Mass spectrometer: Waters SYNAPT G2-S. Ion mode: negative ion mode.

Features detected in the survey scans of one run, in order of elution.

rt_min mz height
0.70 145.062 3.0e3
0.70 308.095 2.4e3
0.76 232.881 7.8e3
0.76 300.036 6.0e3
0.76 143.035 2.2e3
0.85 191.019 1.3e6
0.85 111.009 7.0e5
0.85 167.020 1.4e5
0.85 129.019 6.0e4
0.85 254.979 2.0e4
0.85 261.024 1.2e4
0.85 147.029 9.4e3
0.85 130.998 8.7e3
0.85 175.024 5.5e3
0.85 320.059 5.0e3
0.85 268.993 4.3e3
0.85 216.032 2.9e3
0.85 124.007 2.8e3
0.85 142.050 2.4e3
0.91 216.908 3.6e4
0.91 194.926 8.0e3
0.91 336.854 5.3e3
0.91 218.904 3.7e3
0.91 330.840 2.7e3
0.91 243.060 2.2e3
0.99 310.965 2.1e4
0.99 435.951 8.5e3
0.99 381.025 3.6e3
0.99 341.895 2.6e3
0.99 363.876 2.2e3
1.04 227.995 7.3e4
1.04 405.023 3.7e4
1.04 332.947 8.6e3
1.04 427.004 8.4e3
1.04 442.977 5.4e3
1.04 420.994 4.6e3
1.04 148.040 4.6e3
1.04 441.999 4.6e3
1.04 347.942 4.0e3
1.04 220.974 3.5e3
1.04 348.921 3.3e3
1.04 457.932 2.4e3
1.10 218.995 1.0e4
1.10 338.084 6.4e3
1.10 128.035 4.6e3
1.10 369.002 3.3e3
1.18 222.990 6.6e4
1.18 189.039 1.7e4
1.18 204.980 1.1e4
1.18 240.049 8.2e3
1.18 302.049 7.9e3
1.18 342.040 5.5e3
1.18 365.130 4.4e3
1.18 180.065 3.1e3
1.18 359.093 2.7e3
1.18 342.939 2.4e3
1.18 285.058 2.4e3
1.24 260.021 1.0e5
1.24 176.980 3.0e4
1.24 282.002 2.3e4
1.24 168.029 2.0e4
1.24 214.016 1.2e4
1.24 263.020 1.0e4
1.24 212.019 9.2e3
1.24 154.998 8.9e3
1.24 190.964 4.9e3
1.24 274.945 4.6e3
1.24 192.953 4.6e3
1.24 343.063 3.9e3
1.24 379.967 3.1e3
1.24 132.990 3.0e3
1.24 245.112 2.8e3
1.24 301.052 2.7e3
1.24 296.927 2.7e3
1.24 411.983 2.3e3
1.24 418.103 2.3e3
1.32 192.980 1.5e4
1.32 234.000 9.3e3
1.32 147.029 9.0e3
1.32 190.011 2.6e3
1.32 124.040 2.3e3
1.38 198.040 1.5e4
1.38 205.034 5.9e3
1.38 328.041 5.7e3
1.38 188.985 5.0e3
1.38 289.053 2.1e3
1.46 324.068 3.0e4
1.46 188.001 1.6e4
1.46 232.027 6.0e3
1.46 161.045 6.0e3
1.46 280.026 4.4e3
1.46 444.017 2.7e3
1.51 182.045 2.9e4
1.51 197.045 2.5e4
1.51 138.056 1.9e4
1.51 180.052 1.7e4
1.51 258.006 9.2e3
1.51 142.051 6.6e3
1.51 144.066 5.3e3
1.51 138.031 3.9e3
1.57 319.064 5.0e4
1.57 215.102 1.4e4
1.57 230.048 1.1e4
1.57 317.048 8.3e3
1.57 341.045 5.0e3
1.57 271.091 2.3e3
1.57 173.092 2.2e3
1.65 177.022 6.6e4
1.65 383.114 3.1e4
1.65 219.076 4.0e3
1.65 164.071 3.7e3
1.65 159.066 3.2e3
1.65 276.052 2.2e3
1.71 218.995 8.0e4
1.71 274.000 2.6e4
1.71 141.019 2.1e4
1.71 205.034 8.2e3
1.71 191.055 8.2e3
1.71 315.068 7.0e3
1.71 165.041 6.3e3
1.71 125.024 4.8e3
1.71 139.039 4.5e3
1.71 295.981 3.0e3
1.71 310.113 2.9e3
1.71 307.042 2.8e3
1.71 246.042 2.6e3
1.71 287.073 2.3e3
1.71 298.039 2.3e3
1.79 365.013 4.2e4
1.79 111.009 1.7e4
1.79 220.974 9.6e3
1.79 197.044 8.6e3
1.79 291.015 6.2e3
1.79 359.050 4.2e3
1.85 227.995 2.0e5
1.85 338.084 7.7e4
1.85 168.030 4.2e4
1.85 357.077 1.8e4
1.85 279.096 1.3e4
1.85 245.112 1.1e4
1.85 329.083 1.0e4
1.85 301.053 9.6e3
1.85 309.115 8.7e3
1.85 243.990 7.6e3
1.85 124.040 5.7e3
1.85 162.022 5.5e3
1.85 128.035 5.2e3
1.85 173.081 2.6e3
1.85 246.096 2.5e3
1.85 164.035 2.5e3
1.85 445.091 2.3e3
1.85 393.133 2.2e3
1.93 278.067 1.5e5
1.93 303.068 9.0e4
1.93 268.092 6.9e4
1.93 393.097 2.5e4
1.93 148.040 2.1e4
1.93 167.034 1.9e4
1.93 232.974 1.3e4
1.93 307.099 1.3e4
1.93 147.066 1.1e4
1.93 377.139 1.0e4
1.93 249.005 6.9e3
1.93 354.078 6.2e3
1.93 253.080 4.4e3
1.93 131.035 3.7e3
1.93 264.088 2.8e3
1.93 379.059 2.6e3
1.93 277.035 2.6e3
1.93 325.050 2.3e3
1.99 370.072 7.4e5
1.99 242.010 4.1e5
1.99 324.068 2.0e5
1.99 246.989 1.6e5
1.99 233.010 5.6e4
1.99 230.994 3.9e4
1.99 343.062 2.0e4
1.99 356.093 1.9e4
1.99 162.055 1.9e4
1.99 125.024 1.2e4
1.99 193.034 9.4e3
1.99 417.169 8.7e3
1.99 147.032 5.8e3
1.99 153.055 5.2e3
1.99 100.004 5.2e3
1.99 389.102 4.6e3
1.99 323.112 4.4e3
1.99 411.087 2.4e3
1.99 246.006 2.1e3
2.05 375.123 3.8e5
2.05 194.044 2.0e5
2.05 361.145 1.6e5
2.05 150.055 6.7e4
2.05 204.979 5.9e4
2.05 137.024 4.5e4
2.05 230.010 4.4e4
2.05 363.159 1.7e4
2.05 285.142 1.4e4
2.05 385.108 1.4e4
2.05 399.085 8.6e3
